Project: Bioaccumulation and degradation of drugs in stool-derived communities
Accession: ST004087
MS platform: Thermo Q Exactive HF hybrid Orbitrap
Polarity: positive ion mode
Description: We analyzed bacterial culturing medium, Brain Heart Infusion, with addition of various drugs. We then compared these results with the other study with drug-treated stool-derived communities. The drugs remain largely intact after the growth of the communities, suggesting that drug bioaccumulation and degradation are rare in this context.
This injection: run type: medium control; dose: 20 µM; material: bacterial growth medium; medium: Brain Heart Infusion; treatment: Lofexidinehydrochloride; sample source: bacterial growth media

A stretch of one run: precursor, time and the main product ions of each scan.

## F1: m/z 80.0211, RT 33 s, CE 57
strong (>30%): 63.9983 64.9977 65.0016 80.0250
medium (5-30%): 62.0106 62.0146 63.0224 80.0210
weak (<5%): 62.9905 63.0184

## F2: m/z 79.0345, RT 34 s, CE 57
strong (>30%): 63.9983
medium (5-30%): 61.0113 62.0191
weak (<5%): 62.9905

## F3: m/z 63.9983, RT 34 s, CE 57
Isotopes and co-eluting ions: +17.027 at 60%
strong (>30%): 63.9983
medium (5-30%): 59.9671

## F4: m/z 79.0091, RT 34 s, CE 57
strong (>30%): 63.9983
medium (5-30%): 61.0113 62.0191
weak (<5%): 62.9906

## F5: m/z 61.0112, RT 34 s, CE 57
strong (>30%): 61.0113
weak (<5%): 59.9671

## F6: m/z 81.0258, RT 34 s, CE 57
strong (>30%): 65.9941
medium (5-30%): 63.0070 64.0149
weak (<5%): 64.9863

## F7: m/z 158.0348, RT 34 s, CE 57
strong (>30%): 63.9983 79.0217 80.0251
medium (5-30%): 61.0113 64.9977 65.0017 80.0209 140.0530
weak (<5%): 62.0146 94.0656

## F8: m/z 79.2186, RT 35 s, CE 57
strong (>30%): 63.9983
medium (5-30%): 61.0112 62.0191
weak (<5%): 62.9905

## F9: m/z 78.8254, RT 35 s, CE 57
strong (>30%): 63.9983
medium (5-30%): 61.0113 62.0191
weak (<5%): 62.9905

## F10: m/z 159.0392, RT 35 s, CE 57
strong (>30%): 79.0217 81.0175
medium (5-30%): 61.0112 63.0070 63.9983 65.9941

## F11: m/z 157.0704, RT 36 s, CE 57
strong (>30%): 79.0217
medium (5-30%): 63.9983
weak (<5%): 61.0112

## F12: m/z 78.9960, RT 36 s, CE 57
strong (>30%): 63.9983
medium (5-30%): 61.0112 62.0190
weak (<5%): 62.9905

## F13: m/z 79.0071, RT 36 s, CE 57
strong (>30%): 63.9983
medium (5-30%): 61.0112 62.0191
weak (<5%): 62.9905

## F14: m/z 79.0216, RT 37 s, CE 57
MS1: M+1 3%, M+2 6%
strong (>30%): 63.9983 79.0217
medium (5-30%): 61.0112 62.0191
weak (<5%): 62.9905

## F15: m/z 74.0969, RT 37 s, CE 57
strong (>30%): 74.0970
weak (<5%): 51.0273 56.0501 57.0705

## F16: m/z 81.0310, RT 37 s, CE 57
strong (>30%): 65.9941
medium (5-30%): 63.0070 64.0148
weak (<5%): 64.9863

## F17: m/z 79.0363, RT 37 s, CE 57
strong (>30%): 63.9983
medium (5-30%): 61.0112 62.0191
weak (<5%): 62.9905

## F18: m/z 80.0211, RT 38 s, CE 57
strong (>30%): 63.9983 64.9977 65.0017 80.0251
medium (5-30%): 62.0106 62.0146 63.0224 80.0210
weak (<5%): 62.9904 63.0185

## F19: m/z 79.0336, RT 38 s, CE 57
strong (>30%): 63.9983
medium (5-30%): 61.0112 62.0191
weak (<5%): 62.9905

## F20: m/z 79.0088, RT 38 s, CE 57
strong (>30%): 63.9983
medium (5-30%): 61.0112 62.0191
weak (<5%): 62.9905

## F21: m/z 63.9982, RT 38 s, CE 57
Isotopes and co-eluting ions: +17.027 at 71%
strong (>30%): 63.9983
medium (5-30%): 59.9671
weak (<5%): 52.9942

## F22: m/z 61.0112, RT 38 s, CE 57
strong (>30%): 61.0113
weak (<5%): 50.5227 51.4203 55.5477 56.1553

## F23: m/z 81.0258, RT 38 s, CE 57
strong (>30%): 65.9941
medium (5-30%): 63.0070 64.0149
weak (<5%): 64.9863

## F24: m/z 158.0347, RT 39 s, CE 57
strong (>30%): 63.9983 79.0217 80.0250
medium (5-30%): 61.0112 64.9976 65.0016 80.0208
weak (<5%): 62.0144 94.0655 95.0495 98.0966 112.1122 140.0534

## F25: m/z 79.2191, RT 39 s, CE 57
strong (>30%): 63.9983
medium (5-30%): 61.0112 62.0190
weak (<5%): 62.9905

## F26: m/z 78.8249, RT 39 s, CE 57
strong (>30%): 63.9983
medium (5-30%): 61.0112 62.0191
weak (<5%): 62.9905

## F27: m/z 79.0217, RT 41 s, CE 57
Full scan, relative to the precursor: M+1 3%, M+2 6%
strong (>30%): 63.9983 79.0217
medium (5-30%): 61.0112 62.0191
weak (<5%): 62.9905

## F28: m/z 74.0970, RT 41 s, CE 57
strong (>30%): 74.0970
weak (<5%): 56.0501 57.0705

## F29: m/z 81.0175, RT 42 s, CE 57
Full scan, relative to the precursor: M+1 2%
strong (>30%): 65.9941 81.0175
medium (5-30%): 63.0070 64.0149
weak (<5%): 64.9863

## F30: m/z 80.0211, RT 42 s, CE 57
strong (>30%): 63.9983 64.9977 65.0017 80.0250
medium (5-30%): 62.0106 62.0146 63.0224 80.0209
weak (<5%): 62.9904 63.0184

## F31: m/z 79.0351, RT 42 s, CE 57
strong (>30%): 63.9983
medium (5-30%): 61.0112 62.0191
weak (<5%): 62.9905

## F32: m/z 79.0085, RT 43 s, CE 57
strong (>30%): 63.9983
medium (5-30%): 61.0112 62.0191
weak (<5%): 62.9905

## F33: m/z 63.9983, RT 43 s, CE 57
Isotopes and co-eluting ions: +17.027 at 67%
strong (>30%): 63.9983
medium (5-30%): 59.9670
weak (<5%): 53.5508

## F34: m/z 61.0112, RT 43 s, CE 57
strong (>30%): 61.0112
weak (<5%): 58.9956

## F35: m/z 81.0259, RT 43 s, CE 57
strong (>30%): 65.9941
medium (5-30%): 63.0070 64.0148
weak (<5%): 64.9863

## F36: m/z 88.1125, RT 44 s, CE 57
strong (>30%): 88.1125
medium (5-30%): 70.0656 71.0497
weak (<5%): 60.0814

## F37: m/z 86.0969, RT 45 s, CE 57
strong (>30%): 69.0341
medium (5-30%): 68.0500 69.0703 86.0968

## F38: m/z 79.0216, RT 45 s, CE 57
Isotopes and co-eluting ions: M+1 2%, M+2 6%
strong (>30%): 63.9983 79.0217
medium (5-30%): 61.0112 62.0191
weak (<5%): 62.9905

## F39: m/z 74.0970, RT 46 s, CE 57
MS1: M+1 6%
strong (>30%): 74.0970
weak (<5%): 56.0501 57.0342 57.0705

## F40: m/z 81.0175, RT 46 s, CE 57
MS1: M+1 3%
strong (>30%): 65.9941 81.0175
medium (5-30%): 63.0070 64.0148
weak (<5%): 64.9862

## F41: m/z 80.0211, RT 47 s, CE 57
strong (>30%): 63.9983 64.9977 65.0017 80.0250
medium (5-30%): 62.0106 62.0146 63.0224 80.0210
weak (<5%): 62.9905 63.0185

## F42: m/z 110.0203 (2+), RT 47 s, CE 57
strong (>30%): 58.0706 87.0045 100.0809
medium (5-30%): 65.0389 67.0418 82.0649 82.0700 96.0096 113.9631 131.9738
weak (<5%): 51.0234 60.7936 66.5627 93.6307 103.6141 112.0393 175.0071

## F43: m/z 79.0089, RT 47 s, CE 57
strong (>30%): 63.9983
medium (5-30%): 61.0112 62.0191
weak (<5%): 62.9905

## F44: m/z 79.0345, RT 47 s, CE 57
strong (>30%): 63.9983
medium (5-30%): 61.0112 62.0190
weak (<5%): 62.9905

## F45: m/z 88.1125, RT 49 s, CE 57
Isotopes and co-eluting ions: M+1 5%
strong (>30%): 88.1125
medium (5-30%): 60.0811 70.0656 71.0497
weak (<5%): 66.9987

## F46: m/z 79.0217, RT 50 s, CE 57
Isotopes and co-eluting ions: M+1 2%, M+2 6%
strong (>30%): 63.9983 79.0217
medium (5-30%): 61.0112 62.0191
weak (<5%): 62.9905

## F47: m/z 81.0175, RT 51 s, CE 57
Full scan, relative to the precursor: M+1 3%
strong (>30%): 65.9941 81.0176
medium (5-30%): 63.0071 64.0149
weak (<5%): 64.9863

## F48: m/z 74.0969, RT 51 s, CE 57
strong (>30%): 74.0970
weak (<5%): 56.0500 57.0343 57.0705

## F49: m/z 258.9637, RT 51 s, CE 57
strong (>30%): 97.0764 98.0843
weak (<5%): 69.0579

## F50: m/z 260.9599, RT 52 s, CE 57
strong (>30%): 97.0764 98.0843
weak (<5%): 69.0579

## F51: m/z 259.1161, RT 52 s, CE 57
strong (>30%): 97.0764 98.0843
weak (<5%): 69.0578

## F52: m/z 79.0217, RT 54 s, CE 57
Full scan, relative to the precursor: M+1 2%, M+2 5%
strong (>30%): 63.9983 79.0217
medium (5-30%): 61.0113 62.0191
weak (<5%): 62.9905

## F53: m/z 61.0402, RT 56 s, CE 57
strong (>30%): 61.0402
medium (5-30%): 61.0113

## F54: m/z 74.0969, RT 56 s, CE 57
strong (>30%): 74.0970
weak (<5%): 56.0501 57.0343 57.0706

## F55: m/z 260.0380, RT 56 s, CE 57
strong (>30%): 97.0764 98.0791 98.0842 99.0876
medium (5-30%): 99.0811
weak (<5%): 54.0345 69.0578

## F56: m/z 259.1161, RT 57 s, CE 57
strong (>30%): 97.0764 98.0843
weak (<5%): 69.0577

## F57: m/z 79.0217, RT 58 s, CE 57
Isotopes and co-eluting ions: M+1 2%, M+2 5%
strong (>30%): 63.9983 79.0217
medium (5-30%): 61.0112 62.0190
weak (<5%): 62.9905

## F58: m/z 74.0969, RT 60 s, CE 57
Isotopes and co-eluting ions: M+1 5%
strong (>30%): 74.0970
weak (<5%): 56.0501 57.0704

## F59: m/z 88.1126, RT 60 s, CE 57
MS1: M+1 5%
strong (>30%): 88.1125
medium (5-30%): 70.0656
weak (<5%): 60.0814

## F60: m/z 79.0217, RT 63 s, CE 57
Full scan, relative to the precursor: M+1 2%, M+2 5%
strong (>30%): 63.9983 79.0217
medium (5-30%): 61.0112 62.0190
weak (<5%): 62.9905
